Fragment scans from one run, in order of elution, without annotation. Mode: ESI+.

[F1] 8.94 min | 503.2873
strong (>30%): 434.855 501.333 501.370 227.196 83.085 87.051 296.018 457.264 267.210 127.037 293.221 266.007 415.234 347.180
medium (5-30%): 457.216 459.349 385.212 500.476

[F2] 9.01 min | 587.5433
strong (>30%): 587.547
weak (<5%): 585.472 585.381 229.832 161.117 81.030 189.163 156.093 137.096 235.163 302.191 89.060 124.010 145.104 173.116 383.277 558.031 585.927 331.730 351.219 213.139 327.191 157.102 284.295

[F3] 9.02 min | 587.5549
strong (>30%): 587.547
medium (5-30%): 81.028 117.091
weak (<5%): 585.473 418.335 475.190 101.097 227.208 584.823 584.278 532.432 586.029 186.996 233.171 331.227 267.173 279.191 312.296 426.835 556.365 585.899 239.988 370.792 585.578 281.146 415.001 448.341 215.132

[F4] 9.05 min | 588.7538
strong (>30%): 310.311 227.813 586.040
medium (5-30%): 351.241 88.059 475.174 87.041 445.063 331.223 586.268 200.169 334.169 531.253 115.073 554.891 157.105 203.123 215.142 461.510 585.849 366.260 457.368 533.258 182.950 400.782 411.273 458.819 157.121 291.221 585.234 529.329

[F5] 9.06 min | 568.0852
strong (>30%): 282.279 310.310 565.569 566.571
medium (5-30%): 311.315 299.304 327.338 283.284 281.297 309.325 300.310 328.338
weak (<5%): 312.329

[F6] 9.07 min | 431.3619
strong (>30%): 98.985 429.277
medium (5-30%): 429.365 151.077 165.090 167.068 163.079 166.095 428.315 247.176 183.114 194.085 207.107 311.293 116.988 164.084 205.126 414.306 161.098 163.110
weak (<5%): 193.079 191.106 305.209 179.107 187.112

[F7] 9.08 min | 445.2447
strong (>30%): 445.242
medium (5-30%): 443.292 399.234 304.781 443.334 309.206 274.929 95.084
weak (<5%): 177.059 226.058 312.831 360.696 443.432 429.089 442.429 246.155

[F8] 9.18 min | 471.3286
strong (>30%): 471.328
medium (5-30%): 427.271 246.086 98.985 419.177
weak (<5%): 425.264 451.363 225.148 271.247 420.333 307.793 469.564

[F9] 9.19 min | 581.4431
strong (>30%): 581.437 282.277 579.543
medium (5-30%): 283.265 175.131 548.337 311.284 578.607 252.263 255.949 309.342 578.545 103.040 157.090 579.632 118.971 270.713 333.161 556.958 146.098 328.341 284.261 323.311 563.632 151.146 313.287 457.282 296.263 309.252 563.342 579.874 281.286 324.282 268.247 308.342

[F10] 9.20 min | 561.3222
strong (>30%): 561.325 310.309 559.384 282.278 124.088
medium (5-30%): 281.295 299.296 227.193 283.288 559.199 263.026 299.150 559.477 177.167 515.320 275.197 351.334 154.065 87.046 327.332 506.574 559.329 253.189 206.101 557.694 281.984 309.325 515.289 558.146 125.069 255.236 360.191 224.059 311.296 291.904 123.089

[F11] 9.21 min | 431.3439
strong (>30%): 431.348 98.984 167.070
medium (5-30%): 429.280 151.076 165.090 193.090 429.370 217.120 189.130 130.093 139.148 137.134 221.114 161.057 165.162 429.094 201.088 181.076 84.087 338.324 415.211 189.093 429.216 191.066 317.234
weak (<5%): 85.100 270.316 361.269 109.063 205.124 205.208 344.975 191.106

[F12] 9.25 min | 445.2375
strong (>30%): 445.236
medium (5-30%): 443.338 443.300 343.773 140.044 149.022 260.182 443.460 442.307 429.083 442.712 121.099 402.267 400.224
weak (<5%): 116.073 323.096 385.782 337.169 338.323

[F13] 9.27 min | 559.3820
strong (>30%): 559.382
medium (5-30%): 124.088 469.324 515.323 556.376 87.047 232.848 282.280 557.388 321.321 263.177 284.261 268.266 270.282 203.179 516.334 179.093 243.156 271.114 485.303 485.357 188.114 190.902 442.177 556.914 103.074 395.866 415.227 515.375 514.208 200.115 556.580

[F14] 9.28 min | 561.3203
strong (>30%): 559.379 561.325 310.313
medium (5-30%): 124.087 282.280 559.518 281.292 515.321 165.091 110.091 239.089 559.294 265.254 287.307 90.976 117.096 253.176 309.318 115.070 263.238 558.509 299.308 308.870 473.290 558.376
weak (<5%): 147.119 83.084 190.899 293.101 516.321 401.211 469.307 513.342 309.052 354.781 431.951

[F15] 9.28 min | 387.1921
strong (>30%): 385.261 341.195
medium (5-30%): 135.120 188.905 225.108 295.179 324.319 365.206 330.161 124.085

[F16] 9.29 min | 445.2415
strong (>30%): 445.241 443.333
medium (5-30%): 339.142 443.258 399.226 433.455 353.222 358.196 265.126 414.236 277.096 223.068 111.118 128.061 408.054
weak (<5%): 400.224

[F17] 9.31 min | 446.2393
strong (>30%): 446.245 443.288 199.071
medium (5-30%): 305.179 444.450 149.094 399.248 444.204 444.345 385.347 315.149 384.248 443.328 443.469 132.093

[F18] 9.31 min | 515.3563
strong (>30%): 515.359
medium (5-30%): 85.099 512.493 283.251 513.384 276.131 189.069 474.277 512.365 113.077 512.983
weak (<5%): 213.009 290.820 311.290 371.252 487.314 512.544 513.461 273.176 274.277 447.339

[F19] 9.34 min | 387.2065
strong (>30%): 385.258 385.290 341.196
medium (5-30%): 123.119 160.120 181.094 186.981 176.033 380.846 385.157 320.854 261.258

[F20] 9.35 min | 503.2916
strong (>30%): 457.283 501.377 480.035 245.153 498.976 140.044 170.933 88.075 225.149 417.344 485.986 460.252 165.924 123.115 180.858 460.812 501.531 399.236 501.313 353.322
medium (5-30%): 211.039 437.190 257.270

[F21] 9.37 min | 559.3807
strong (>30%): 559.379 124.087
medium (5-30%): 87.040 557.360 80.947 500.278 557.415 284.191 284.808 264.182 235.161 145.080 401.204 556.398 402.105 224.151 459.307 486.323 515.363 82.947 445.241 319.913 542.491

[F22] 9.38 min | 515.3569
strong (>30%): 515.360
medium (5-30%): 283.261 469.305 137.058 512.505 512.440 176.130 363.171 281.175 513.353 497.338 497.379 512.972 131.087 190.909 328.202 183.949 345.186 513.510 375.414

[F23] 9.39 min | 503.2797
strong (>30%): 503.281
medium (5-30%): 501.339 102.055 224.127 177.105 457.270 431.390 459.318 312.298 334.206 501.193 124.112 363.041
weak (<5%): 409.771 457.234 411.246 371.357 412.104 335.223

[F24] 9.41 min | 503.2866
strong (>30%): 503.283
medium (5-30%): 457.282 501.349 458.277 241.184 335.362 399.238 119.091 136.008 445.360 163.152 298.793 292.828
weak (<5%): 353.229 165.209 382.118

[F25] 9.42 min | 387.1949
strong (>30%): 341.187 385.256 223.062 339.333 209.152 385.297 220.865 347.994 281.208 149.132
medium (5-30%): 385.325 283.151

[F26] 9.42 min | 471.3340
strong (>30%): 471.331
medium (5-30%): 139.080 225.039 151.146 469.313 291.230 468.545 313.284 133.064 187.034 313.161
weak (<5%): 468.512

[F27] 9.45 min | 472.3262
strong (>30%): 472.328 470.440 218.117
medium (5-30%): 81.069 349.266 171.106 363.181 203.143 469.357 469.971 216.920 432.978 453.418 470.226 258.281

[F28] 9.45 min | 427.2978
strong (>30%): 424.488 165.092 90.980 424.439 425.336 175.113 284.813 311.309 162.065 425.281

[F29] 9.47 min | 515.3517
strong (>30%): 515.355
medium (5-30%): 513.516 512.502 256.261 513.328 451.349 242.260 273.162 499.334
weak (<5%): 400.260 242.284 290.823 327.169 470.319 185.082 497.359 177.107 457.339

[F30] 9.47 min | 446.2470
strong (>30%): 446.246 399.239 399.209 400.232 444.460 313.268 443.335 242.830 149.049 198.871 255.153 444.303 443.376 444.344
medium (5-30%): 427.363 443.244 427.216 443.292 245.109

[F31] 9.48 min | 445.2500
strong (>30%): 443.338 443.310 341.184 303.359 443.434 190.903 273.947 77.970 399.239
medium (5-30%): 249.145 400.250 148.987 429.095 341.264 357.180 292.843 415.359

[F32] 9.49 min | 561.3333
strong (>30%): 559.382
medium (5-30%): 559.522 282.277 310.312 515.318 124.085 158.963 458.271 411.264 147.115 473.317 396.149 225.071 281.298 87.043 111.048 437.189 373.067 535.355
weak (<5%): 286.134 559.471 389.000 297.152 457.274 454.790 547.555 559.310 542.274 283.265 513.358 539.724

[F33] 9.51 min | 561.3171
strong (>30%): 559.381
medium (5-30%): 515.326 282.281 559.517 310.301 423.130 559.288 327.334 249.133 399.139 558.328 190.902 333.097 558.486 226.185 136.065 365.284 559.084 142.166 157.091 226.953 243.150 421.329 124.087 230.954 472.799 90.979 183.065 337.134 544.480 294.274 312.288
weak (<5%): 233.174 394.868 444.020 125.071

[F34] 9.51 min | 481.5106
strong (>30%): 481.517
medium (5-30%): 479.317 228.232 256.266 283.173 87.046 80.955
weak (<5%): 124.940 145.103 465.378 331.966 439.993 479.439 218.115 284.298 197.125 421.206 479.738 116.106 448.320 379.786 421.152 147.113 458.858 311.127 283.249 312.328 313.291 339.272 310.304 219.121 476.301

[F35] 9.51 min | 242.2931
strong (>30%): 85.102
medium (5-30%): 183.171 155.043 142.152 166.999 86.105

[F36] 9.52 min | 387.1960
strong (>30%): 387.196
medium (5-30%): 385.260 281.227 97.107
weak (<5%): 324.326 205.170 341.196 189.127 80.947 123.064 385.166 371.233

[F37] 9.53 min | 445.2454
strong (>30%): 445.245
medium (5-30%): 443.299 399.231 139.149 134.090 118.972 285.143 354.226 442.325
weak (<5%): 429.017 442.288 443.181

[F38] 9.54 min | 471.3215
strong (>30%): 469.327 253.196 251.050 273.248 343.215 363.165 132.984 211.130 320.931 353.279 468.470
medium (5-30%): 161.133 305.092 468.066

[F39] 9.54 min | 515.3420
strong (>30%): 283.267 512.503 98.905 237.099 85.029 397.267 215.174 369.239 399.245 465.831 186.951 513.317 229.235
medium (5-30%): 228.243 351.111 380.355 509.220 131.084 474.973 513.397 508.577

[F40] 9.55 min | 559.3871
strong (>30%): 559.385
medium (5-30%): 124.087 556.368 557.428 515.317 190.904 139.003 457.278 411.260 521.863 509.188 266.285 283.259 117.094 473.277 541.146 215.167 282.287 372.240 471.181 557.549
weak (<5%): 183.170 322.137 342.755 525.271 548.868 549.016 557.515 501.102 529.365 544.072 557.377 122.065 140.045 304.224 342.205

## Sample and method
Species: Homo sapiens
MS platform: maXis impact HD
Study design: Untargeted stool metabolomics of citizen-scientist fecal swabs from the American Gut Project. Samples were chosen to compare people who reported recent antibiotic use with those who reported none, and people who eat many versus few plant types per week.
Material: stool (fecal swab)
Extract: 90% ethanol-water
Method: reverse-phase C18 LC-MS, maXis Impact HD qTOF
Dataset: American Gut Phase 1 - Metabolomics
Tags: human, stool, fecal, metabolome
Repository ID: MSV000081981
